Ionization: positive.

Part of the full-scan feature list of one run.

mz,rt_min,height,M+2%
110.019,14.60,1.6e1,-
291.116,14.60,1.5e1,-
101.506,14.60,1.5e1,-
433.239,14.61,2.7e1,-
522.502,14.61,2.0e1,-
520.487,14.61,1.9e1,-
988.546,14.61,1.6e1,-
534.508,14.61,1.2e1,-
182.967,14.62,3.4e1,-
467.273,14.63,6.0e1,-
621.608,14.63,1.3e1,-
503.223,14.63,1.3e1,-
257.272,14.64,4.1e1,-
271.606,14.64,2.4e1,-
494.476,14.64,2.2e1,-
506.475,14.64,1.6e1,-
538.524,14.64,1.4e1,-
668.352,14.65,3.8e1,-
110.022,14.65,1.5e1,-
738.385,14.65,5.3e1,-
659.285,14.65,5.3e1,-
468.452,14.65,2.6e1,-
588.261,14.65,2.0e1,-
618.602,14.65,1.4e1,-
659.295,14.66,4.9e1,-
683.375,14.66,3.2e1,-
186.981,14.66,3.1e1,-
636.300,14.66,2.7e1,-
388.137,14.66,2.0e1,-
620.612,14.66,1.5e1,-
354.341,14.67,2.6e1,-
241.896,14.67,1.6e1,-
731.436,14.67,1.3e1,-
721.377,14.68,1.8e1,-
417.241,14.68,1.6e1,-
1024.491,14.68,1.4e1,-
312.268,14.70,4.6e1,-
186.986,14.70,2.4e1,-
304.979,14.70,2.0e1,-
592.591,14.70,1.7e1,-
604.596,14.70,1.5e1,-
536.514,14.70,1.4e1,-
682.370,14.71,5.3e1,-
182.973,14.71,3.0e1,-
590.569,14.71,1.8e1,-
648.647,14.71,1.4e1,-
524.525,14.71,1.9e1,-
1021.467,14.72,3.9e1,-
141.986,14.73,3.1e1,-
534.514,14.73,2.2e1,-
272.099,14.73,1.9e1,-
642.133,14.73,1.4e1,-
542.205,14.74,3.6e1,-
537.203,14.74,3.0e1,-
284.917,14.74,1.8e1,-
518.460,14.74,1.3e1,-
621.618,14.74,1.2e1,-
142.991,14.75,1.9e1,-
540.690,14.75,1.5e1,-
338.349,14.75,1.4e1,-
102.132,14.75,1.3e1,-
101.511,14.75,1.3e1,-
731.415,14.75,1.2e1,-
269.096,14.75,1.2e1,-
641.130,14.76,2.6e1,-
245.886,14.76,2.2e1,-
522.504,14.76,2.1e1,-
1024.465,14.76,1.8e1,-
544.502,14.76,1.4e1,-
143.961,14.76,5.6e1,-
291.620,14.76,2.8e1,-
594.597,14.76,1.7e1,-
493.224,14.76,1.4e1,-
495.483,14.76,1.3e1,-
990.559,14.76,1.3e1,-
578.194,14.77,2.9e1,-
186.981,14.77,2.7e1,-
596.618,14.77,2.2e1,-
337.278,14.77,1.6e1,-
302.978,14.78,5.4e1,-
1023.459,14.78,3.8e1,-
685.129,14.78,3.1e1,-
223.992,14.78,2.9e1,-
637.302,14.78,2.9e1,-
520.497,14.78,2.1e1,-
482.473,14.78,1.7e1,-
643.125,14.78,1.5e1,-
968.548,14.79,3.3e1,-
486.291,14.79,2.0e1,-
534.508,14.79,1.9e1,-
526.535,14.79,1.7e1,-
470.462,14.79,1.3e1,-
239.246,14.79,1.2e1,-
537.201,14.80,3.5e1,-
454.434,14.80,2.2e1,-
548.521,14.80,1.8e1,-
506.267,14.81,6.2e1,-
270.604,14.81,3.9e1,-
142.996,14.81,1.7e1,-
1023.478,14.82,4.3e1,-
